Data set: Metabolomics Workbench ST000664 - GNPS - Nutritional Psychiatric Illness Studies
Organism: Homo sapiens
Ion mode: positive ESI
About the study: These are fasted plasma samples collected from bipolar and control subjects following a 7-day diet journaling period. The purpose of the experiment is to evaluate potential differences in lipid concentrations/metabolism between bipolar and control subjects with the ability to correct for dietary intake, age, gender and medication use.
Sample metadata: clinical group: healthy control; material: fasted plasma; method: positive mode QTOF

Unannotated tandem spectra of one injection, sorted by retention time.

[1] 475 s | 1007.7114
s (> 40 %): [813.6824]
m (10–40 %): [184.0736,1007.7085]

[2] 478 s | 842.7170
s (> 40 %): [784.5803,842.7145]
m (10–40 %): [184.0734,766.6554]
w (≤ 10 %): [59.0629,604.6035,680.6506]

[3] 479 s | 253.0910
s (> 40 %): [59.0632,116.9682,195.0367]
w (≤ 10 %): [88.9374,114.9521,134.9792,152.9891,253.0903]

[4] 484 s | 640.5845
s (> 40 %): [340.2924,605.5380,640.5794]
m (10–40 %): [339.2900,341.2951]
w (≤ 10 %): [267.2581,603.5356,623.5453]

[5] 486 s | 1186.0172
s (> 40 %): [591.4923,617.5086]
m (10–40 %): [1186.0103]

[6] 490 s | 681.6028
s (> 40 %): [664.4529,681.6036]
m (10–40 %): [59.0628,552.3298,608.4008]
w (≤ 10 %): [60.0653,327.0660,428.0239,439.2032,495.2648,496.2720,551.3190,607.3916,621.0392,629.3157,646.5468,664.5768]

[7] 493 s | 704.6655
s (> 40 %): [704.6655]
m (10–40 %): [59.0626,184.0738]
w (≤ 10 %): [125.0005,185.0763,262.2497,264.2674,311.2926,370.3633,628.6087,646.6083,669.6032,702.3989]

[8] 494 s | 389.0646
s (> 40 %): [195.0359]
m (10–40 %): [116.9680,371.0545]
w (≤ 10 %): [134.9788,152.9889,389.0644]

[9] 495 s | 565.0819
s (> 40 %): [371.0547]
m (10–40 %): [195.0339,329.0086]
w (≤ 10 %): [116.9679,268.9538,310.9971,353.0499,565.0759]

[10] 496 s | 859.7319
s (> 40 %): [801.6810]
m (10–40 %): [184.0737,859.7338]

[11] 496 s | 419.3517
s (> 40 %): [107.0503,149.0233,149.0597]
m (10–40 %): [71.0869,167.0706,195.0311,293.1728,298.9487,314.9835]
w (≤ 10 %): [57.0721,57.0847,85.1041,121.0642,127.1496,167.0327,384.3213]

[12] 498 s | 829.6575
s (> 40 %): [184.0724,811.6822]
m (10–40 %): [631.6230,649.6279,823.6597]
w (≤ 10 %): [185.0763,186.0773,264.2679,265.2737,619.6187,630.6207,633.6378,640.6071,648.6290,652.5892,667.6340,750.5779,764.5857,764.6108,771.6003,776.5778,776.6076,809.6254,824.6827,827.0383]

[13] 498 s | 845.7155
s (> 40 %): [787.6068,787.6624]
m (10–40 %): [184.0729,648.6267,845.7255]
w (≤ 10 %): [185.0786,253.0886,630.6124,630.6237,651.6637,683.6879,742.5411,742.5686,786.5961,810.6636,810.6959,816.6854,823.6940,828.6743,828.7068,835.6647]

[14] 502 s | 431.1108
s (> 40 %): [195.0358,237.0843]
m (10–40 %): [116.9679]
w (≤ 10 %): [134.9805,431.1115]

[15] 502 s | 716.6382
s (> 40 %): [681.5995]
m (10–40 %): [341.3051,699.6099,716.6353]
w (≤ 10 %): [267.2702,397.3314,415.3416,607.5581,607.5927,609.2639]

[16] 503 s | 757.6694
s (> 40 %): [757.6641]
m (10–40 %): [59.0633]
w (≤ 10 %): [184.0716,184.0813,185.0764,427.2539,642.6130,721.5983,739.6229]

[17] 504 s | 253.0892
s (> 40 %): [59.0634,116.9689,195.0364]
m (10–40 %): [253.0886]
w (≤ 10 %): [88.9391,114.9532,134.9788,152.9892]

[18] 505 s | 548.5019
s (> 40 %): [419.3521,475.4117,548.5002]
m (10–40 %): [107.0506,149.0603,167.0696,531.4818]
w (≤ 10 %): [163.1126,205.1225,219.1729,531.4564]

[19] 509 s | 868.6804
s (> 40 %): [868.6733]
m (10–40 %): [184.0727,810.5950]
w (≤ 10 %): [579.5361,865.8998]

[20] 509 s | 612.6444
s (> 40 %): [264.2692,313.2724,339.2892,577.5175]
m (10–40 %): [612.6369]
w (≤ 10 %): [341.3011,342.3227,579.5216,594.6096,595.4194,595.4900,595.5227]

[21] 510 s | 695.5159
s (> 40 %): [580.5351,695.5093]
m (10–40 %): [323.2263,635.4895]
w (≤ 10 %): [295.1933,313.2056,341.2347,351.2158,369.2317,379.2545]

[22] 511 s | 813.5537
s (> 40 %): [184.0739,217.0182,619.5264]
m (10–40 %): [633.6365,795.6837,813.5465]
w (≤ 10 %): [264.2700,265.2701,615.6257,632.6262,811.0930]

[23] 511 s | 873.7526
s (> 40 %): [815.6972]
m (10–40 %): [184.0733,873.7472]
w (≤ 10 %): [778.6044]

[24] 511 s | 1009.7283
s (> 40 %): [815.6945]
m (10–40 %): [184.0727,1009.7230]

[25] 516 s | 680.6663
s (> 40 %): [680.6653]
m (10–40 %): [59.0628,663.4519]
w (≤ 10 %): [236.2406,264.2678,381.2996,383.3153,439.2030,495.2606,551.3320,603.0314,604.6049,607.3881,620.5312,621.0356,621.5482,622.6072,645.5604,662.6399]

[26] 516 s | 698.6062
s (> 40 %): [369.3498,698.6073]
m (10–40 %): [295.2253]
w (≤ 10 %): [147.1156,161.1329,243.2123,287.2749,605.5473,663.5650,663.5825,680.6579]

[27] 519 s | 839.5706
s (> 40 %): [645.5387,780.6153,839.5698]
m (10–40 %): [217.0177,655.6177,656.6230,779.6173]
w (≤ 10 %): [184.0743,654.6134,778.6017,837.6852]

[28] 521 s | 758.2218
s (> 40 %): [758.2205]
m (10–40 %): [184.0739,281.0522,503.1070]
w (≤ 10 %): [147.0643,207.0347,221.0856,295.1024,299.0651,326.9657,341.0186,355.0695,415.0366,429.0872,741.2021,756.1140]

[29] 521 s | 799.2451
s (> 40 %): [217.0180,411.0458]
m (10–40 %): [605.0723,799.2456]
w (≤ 10 %): [59.0633,184.0724,587.0577,781.0938]

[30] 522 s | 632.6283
s (> 40 %): [632.6298]
m (10–40 %): [266.2820,597.5681,614.6207]
w (≤ 10 %): [253.0851,262.2543,263.2579,264.2454,264.2658,265.2712,268.2979,284.2984,314.2806,327.2827,591.6547,593.5421,593.5633,595.5391,596.6033,597.5223,597.5444]

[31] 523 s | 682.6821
s (> 40 %): [682.6782]
m (10–40 %): [59.0636]
w (≤ 10 %): [60.0643,264.2622,265.2696,497.2711,601.6046,606.5952,609.3879,619.6071,619.6297,637.6079,637.6381,647.5610,665.4613,665.4868]

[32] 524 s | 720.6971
s (> 40 %): [720.6943]
m (10–40 %): [579.5361]
w (≤ 10 %): [59.0628,184.0730,264.2695,369.3536,635.5510,644.6256,662.6447]

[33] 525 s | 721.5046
s (> 40 %): [59.0627,451.2174,580.5488,645.6488]
m (10–40 %): [184.0715,580.5306,645.6217]

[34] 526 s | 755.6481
s (> 40 %): [755.6464]
m (10–40 %): [695.5109]
w (≤ 10 %): [59.0630,323.2366,482.3767,580.5380,635.4827,668.6232,670.6045,673.6395,695.5377,696.5158,697.6281,753.2243]

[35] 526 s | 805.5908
s (> 40 %): [195.0355,341.3012,342.3075,359.3147,360.3152,428.2500,429.2566,430.2522]
m (10–40 %): [184.0731,267.2659,361.3227,486.4085,622.4792,788.5588]
w (≤ 10 %): [59.0669,116.9686,185.0787,268.2758,343.2986,344.3061,361.2865,427.2437,484.3799,633.5328,780.5584]

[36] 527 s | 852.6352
s (> 40 %): [184.0732,658.6084,793.6238]
m (10–40 %): [669.6320]
w (≤ 10 %): [217.0182,668.6213,792.6226]

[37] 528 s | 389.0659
s (> 40 %): [195.0365]
m (10–40 %): [116.9681,371.0534]
w (≤ 10 %): [134.9786,152.9895,389.0652]

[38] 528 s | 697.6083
s (> 40 %): [369.3506,370.3548,697.6039]
m (10–40 %): [59.0629,293.2138,582.5414,680.5724]
w (≤ 10 %): [135.1174,147.1182,148.1242,161.1303,162.1309,203.1793,219.2106,220.2092,243.2103,257.2271,259.2489,294.2135,311.2208,312.2257,580.5212,580.5425,581.5475,637.4888]

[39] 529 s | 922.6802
s (> 40 %): [837.6796]
m (10–40 %): [778.5859]
w (≤ 10 %): [184.0740,654.6137,728.5708,757.5904,778.6148,778.6489,834.9517,835.6655,840.6965,860.6730,862.5815,864.6898]

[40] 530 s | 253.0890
s (> 40 %): [59.0629,116.9687,195.0365]
m (10–40 %): [253.0897]
w (≤ 10 %): [114.9525,134.9786,152.9895]

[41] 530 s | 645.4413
s (> 40 %): [342.3096,343.3109,610.5746]
m (10–40 %): [341.3058,344.3137,609.5708,645.4388]
w (≤ 10 %): [607.5606,608.5699,628.5847]

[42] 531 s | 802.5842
s (> 40 %): [184.0731,341.3048,359.3164,427.2498]
m (10–40 %): [267.2699,483.3839,785.5646,802.5784]
w (≤ 10 %): [179.0033,185.0773,285.2798,767.5306,767.5610]

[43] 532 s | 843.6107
s (> 40 %): [649.5672,843.6021]
m (10–40 %): [184.0726,217.0191,648.5579]
w (≤ 10 %): [59.0633,185.0781,186.0804,195.0375,218.0210,219.0192,542.2805,647.5417,647.5698,648.5343,663.6791,723.5519,724.5530,783.6063,784.5743,785.5825,785.6323,825.7252,841.0424]

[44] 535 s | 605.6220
s (> 40 %): [217.0164,411.0444,411.0682]
m (10–40 %): [411.0328]
w (≤ 10 %): [412.0525]

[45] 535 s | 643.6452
s (> 40 %): [342.3080,608.5660]
m (10–40 %): [341.3041,607.5648]
w (≤ 10 %): [267.2682,268.2714,606.6205,609.6056,609.9724,610.1844,610.3755,610.5610,626.5781]

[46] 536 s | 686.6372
s (> 40 %): [686.6325]
m (10–40 %): [59.0629,608.5664,609.5766]
w (≤ 10 %): [60.0660,62.0633,267.2583,267.2658,341.3030,343.0160,385.3138,607.5338,607.5613,651.5406,651.5720,669.5504]

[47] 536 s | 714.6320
s (> 40 %): [679.5840,714.6294]
m (10–40 %): [341.3015,413.3241,607.5683]
w (≤ 10 %): [88.0768,89.0766,267.2686,342.3080,369.3626,608.5734,697.5916]

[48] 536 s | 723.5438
s (> 40 %): [723.5400]
m (10–40 %): [323.2237,663.5210]
w (≤ 10 %): [341.2367,365.2350,379.2509,397.2699,607.4994,608.5497,706.5063,721.2037]

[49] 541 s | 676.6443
s (> 40 %): [658.6484]
m (10–40 %): [264.2688,290.2820,292.3005,676.6509]
w (≤ 10 %): [282.2796,310.3124,628.6397,640.6309,647.5638]

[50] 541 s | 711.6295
s (> 40 %): [59.0630]
m (10–40 %): [60.0657,632.6248,635.6493]
w (≤ 10 %): [87.0907,165.0899,195.0430,319.1943,320.1942,335.1862,338.2110,342.2082,356.2053,411.3472,652.4573,694.5826]

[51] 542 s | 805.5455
s (> 40 %): [745.5236,805.5445]
m (10–40 %): [405.2281]
w (≤ 10 %): [184.0737,479.2660,602.5218,647.5575]
